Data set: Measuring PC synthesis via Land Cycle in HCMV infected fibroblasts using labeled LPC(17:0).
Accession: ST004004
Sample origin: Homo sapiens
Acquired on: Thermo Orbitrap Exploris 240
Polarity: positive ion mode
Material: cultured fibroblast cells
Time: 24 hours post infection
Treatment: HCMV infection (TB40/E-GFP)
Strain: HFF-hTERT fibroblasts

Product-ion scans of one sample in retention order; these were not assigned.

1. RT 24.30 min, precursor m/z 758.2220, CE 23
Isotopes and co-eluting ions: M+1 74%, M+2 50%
626.9948:5 503.1072:68 475.0013:5 429.0886:57 415.0360:43 371.3725:5 359.0280:36 355.0700:51 341.0188:7 299.0618:100 295.1031:6 281.0505:25 274.0326:5 239.0951:27 221.0843:18 167.0556:9 149.0450:9 88.9781:6

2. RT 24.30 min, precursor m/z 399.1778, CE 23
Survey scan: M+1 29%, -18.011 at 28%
399.1778:100 276.0227:2 251.3100:3 250.2460:3 250.2175:3 230.7930:3 83.9894:3

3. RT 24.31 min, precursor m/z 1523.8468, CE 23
1343.0286:89 460.3333:84 367.8031:97 356.2858:100 296.8562:85 275.6490:87 267.1279:82 182.4888:75

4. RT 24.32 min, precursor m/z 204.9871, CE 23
204.9869:100 182.8648:12 162.1945:11 147.1328:10 127.1519:10 114.8725:12 88.9779:15 58.9450:11

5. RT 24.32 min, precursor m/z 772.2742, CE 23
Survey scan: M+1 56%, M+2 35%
729.5978:100 479.0037:84 262.3207:81 227.9827:76 221.0847:82 113.0514:83

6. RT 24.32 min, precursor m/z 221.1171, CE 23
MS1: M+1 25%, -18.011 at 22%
221.1172:100 90.9766:40 60.9662:8

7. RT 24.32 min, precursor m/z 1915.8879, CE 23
1792.4001:64 1083.3115:61 941.4999:62 886.7029:64 836.0142:70 202.0888:100 162.9991:57 153.8950:71

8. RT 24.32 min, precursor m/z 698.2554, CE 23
665.7773:38 630.1296:39 500.2394:40 369.1212:69 295.1028:100 239.0952:63 221.0844:54 109.9764:36 89.9645:38 88.9781:42 84.9846:34 74.8886:39

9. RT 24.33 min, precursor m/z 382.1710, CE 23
382.1712:100 327.7545:34 309.1909:29 291.3233:37

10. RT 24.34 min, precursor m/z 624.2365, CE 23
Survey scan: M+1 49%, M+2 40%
524.7112:88 473.2635:91 170.3460:92 134.1860:87 124.5908:82 98.8892:83 97.7871:75 91.4599:100

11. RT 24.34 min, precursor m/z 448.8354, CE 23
323.1113:100 229.6636:93 173.6094:92 156.1137:92 119.7386:87 79.2550:79 74.1516:86 69.7832:91 63.8752:79 63.1366:87 60.7049:82 59.6062:92 56.3649:74

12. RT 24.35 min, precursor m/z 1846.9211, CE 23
1547.1788:66 1465.9158:74 1257.7291:54 1239.7196:54 987.5159:56 798.6200:52 351.2399:44 302.3292:51 272.7998:55 259.8700:49 242.7997:51 202.0889:100

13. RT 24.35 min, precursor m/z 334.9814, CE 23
205.0235:100 108.0741:98 104.1145:90 101.0330:84

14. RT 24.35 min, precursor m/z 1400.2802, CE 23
1215.2542:94 1184.2041:94 922.4656:100 420.0999:83 336.8984:82 334.8919:86 210.9348:85 194.0317:75 180.7951:86

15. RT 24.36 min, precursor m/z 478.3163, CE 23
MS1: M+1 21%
451.2917:82 448.9224:81 433.8245:88 281.8295:100 276.7228:82 230.1828:89 164.1097:78 141.1794:79 108.0393:85 67.0972:84 63.9928:84

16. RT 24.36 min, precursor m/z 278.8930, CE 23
195.9806:100 141.1542:89

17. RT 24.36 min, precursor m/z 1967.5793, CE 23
1775.8893:96 413.7961:100 346.5808:92 184.3511:89

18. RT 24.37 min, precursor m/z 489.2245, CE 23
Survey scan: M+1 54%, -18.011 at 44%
489.2242:100 381.8973:7 296.9784:6 271.8553:6 173.7993:7 99.0853:8 59.8883:6

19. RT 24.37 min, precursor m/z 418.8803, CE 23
342.5752:98 220.6339:100 218.3778:85 173.0129:88 135.3277:94 130.6284:84 130.4621:76 130.3476:81 125.0121:87 110.5156:84 74.7917:91 53.1313:92

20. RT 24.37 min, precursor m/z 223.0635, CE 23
223.0634:100 161.2618:17 118.6781:17 108.5292:19 102.7631:18 58.5129:19

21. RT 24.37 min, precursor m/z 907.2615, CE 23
837.2219:79 446.0308:87 432.2341:100 330.9726:100 308.3024:94 162.1321:93 114.0392:82

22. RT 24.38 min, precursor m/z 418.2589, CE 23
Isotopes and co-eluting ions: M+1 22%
414.7808:100 169.0049:80 106.8432:72 103.3564:84 99.3030:88 89.2985:95 86.7389:79 83.0312:72 61.7519:73 59.7714:90

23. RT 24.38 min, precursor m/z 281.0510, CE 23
281.0512:100 179.8696:36 85.9387:32 57.0381:35

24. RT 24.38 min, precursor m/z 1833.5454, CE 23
1594.2717:96 539.4664:83 437.2712:80 361.0155:83 355.5556:84 336.6733:100 234.7513:79 160.9436:88 153.0654:85

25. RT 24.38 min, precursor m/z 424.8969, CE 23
422.3963:98 373.3907:83 350.6533:100 250.1485:88 111.1098:100 90.9117:90

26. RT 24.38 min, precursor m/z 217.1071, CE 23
217.1063:100 213.1624:19 208.9290:18 202.9822:18 196.2477:18

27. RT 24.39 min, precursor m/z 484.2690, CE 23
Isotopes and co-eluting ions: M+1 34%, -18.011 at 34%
476.0717:91 284.3499:100 243.3075:85 222.9609:79

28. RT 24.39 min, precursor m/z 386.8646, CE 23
260.6072:100 207.2931:90 173.7015:97 160.5617:87 83.1226:85 78.5043:88 69.2335:91 68.9578:94 62.2943:81 60.6561:88 60.2507:93 58.7025:86 55.3490:96

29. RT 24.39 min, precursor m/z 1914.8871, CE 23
1642.5088:85 1338.0231:94 1287.4916:83 1172.9374:84 865.4542:86 727.6949:85 616.7520:100 616.4863:98 565.7602:80 325.5593:81 312.6562:77 310.9086:82 299.3528:83 257.5936:80 216.6955:77 213.7789:95 170.0942:73

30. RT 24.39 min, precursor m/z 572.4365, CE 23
544.2050:97 229.8395:99 166.8618:100 81.9112:81 70.0387:94 66.9545:96

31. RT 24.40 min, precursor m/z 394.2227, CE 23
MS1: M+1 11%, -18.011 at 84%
256.7744:96 176.2050:92 152.1980:100 109.1221:82 109.1174:91 54.0173:87

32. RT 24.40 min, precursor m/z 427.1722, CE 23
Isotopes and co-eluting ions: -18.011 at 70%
427.1729:100 198.8615:24 157.1959:20 84.8567:25 82.6622:23 55.7803:27 55.1439:21

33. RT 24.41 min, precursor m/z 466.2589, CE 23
461.0153:92 166.0861:100 131.1129:84 75.9083:98 58.9942:82

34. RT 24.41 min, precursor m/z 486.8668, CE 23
472.5668:99 424.0009:86 378.3566:89 196.8209:100 141.8231:95 64.0444:82 54.9491:87

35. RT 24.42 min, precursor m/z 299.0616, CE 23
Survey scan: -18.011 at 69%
299.0616:100 272.8568:61 186.9509:64 90.0203:73 59.0811:60

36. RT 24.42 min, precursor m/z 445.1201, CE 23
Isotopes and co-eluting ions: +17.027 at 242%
359.0278:100 255.0288:69 147.0964:64 88.0493:65

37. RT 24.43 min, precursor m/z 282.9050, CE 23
235.2252:99 87.8640:100 58.0299:95 54.9513:97

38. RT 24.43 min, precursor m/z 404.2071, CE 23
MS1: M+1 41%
382.1234:86 193.0538:94 88.9781:100 52.0654:76

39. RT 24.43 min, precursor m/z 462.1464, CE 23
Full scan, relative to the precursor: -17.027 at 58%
292.5042:79 225.7986:91 152.5978:86 136.5905:90 118.5257:76 95.8967:100 93.1468:77 86.9117:87 79.5654:89 71.3099:73 67.8085:84 67.6880:81 65.6460:99 57.6191:80 53.7707:81

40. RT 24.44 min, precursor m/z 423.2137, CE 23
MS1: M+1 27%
423.2145:100 195.0092:8 164.0262:10 160.8853:9 103.1198:8

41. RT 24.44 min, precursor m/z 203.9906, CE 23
203.9908:100 199.1919:16 154.0300:15

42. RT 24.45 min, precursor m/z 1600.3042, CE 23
1438.5498:93 708.6447:98 594.0737:83 481.9648:89 424.6509:83 366.3073:80 292.7980:90 287.2170:80 268.1430:100 228.4296:86 218.3046:79 188.9025:96

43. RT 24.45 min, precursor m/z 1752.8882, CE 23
1234.7283:53 1094.2025:53 1083.6229:55 879.1559:54 452.4339:56 398.8966:53 363.6147:52 202.0889:100 189.5615:54 161.7877:56

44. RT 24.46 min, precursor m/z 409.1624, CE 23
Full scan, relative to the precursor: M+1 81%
409.1627:100 401.1941:18 305.0843:18 97.0148:16

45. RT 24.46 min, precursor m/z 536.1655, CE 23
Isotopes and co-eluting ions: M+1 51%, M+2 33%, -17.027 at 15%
503.1064:35 415.0358:51 351.8260:23 299.0616:100 281.0507:32 236.9408:22 134.9135:20 103.9362:22 71.0931:20

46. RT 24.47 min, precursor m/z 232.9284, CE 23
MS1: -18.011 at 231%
174.0741:95 123.9329:90 75.0727:100 58.9627:88

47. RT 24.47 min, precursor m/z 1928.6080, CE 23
1550.5558:95 824.4006:76 793.4869:96 676.1708:73 665.2303:100 663.6050:80 614.1443:75 588.0851:69 431.0039:78 327.6472:86 312.8492:77 209.6031:75 175.5771:71

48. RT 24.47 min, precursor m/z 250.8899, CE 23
250.8897:85 241.8595:75 188.1643:97 135.0802:100 85.0348:82 74.0184:91 51.9296:73

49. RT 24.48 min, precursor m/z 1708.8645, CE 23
955.7787:57 491.8127:55 384.7892:49 354.2636:52 286.1862:57 221.9900:54 207.1353:51 202.0887:100 188.2379:48 154.3853:64

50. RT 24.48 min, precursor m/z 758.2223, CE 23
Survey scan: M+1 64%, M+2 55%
619.4142:5 548.5197:4 503.1070:51 429.0884:55 415.0366:38 403.1144:6 388.0509:5 359.0289:30 355.0703:43 341.0170:9 309.8082:4 299.0617:100 295.1039:7 281.0514:24 269.0224:4 239.0943:22 225.0437:5 221.0851:15 204.2553:4 167.0559:11 154.9324:4 149.0451:5 88.9782:5

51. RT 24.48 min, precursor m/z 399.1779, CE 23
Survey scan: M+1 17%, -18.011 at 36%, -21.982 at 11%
399.1774:100 292.9420:2 238.1490:2 93.8766:2 74.0103:2
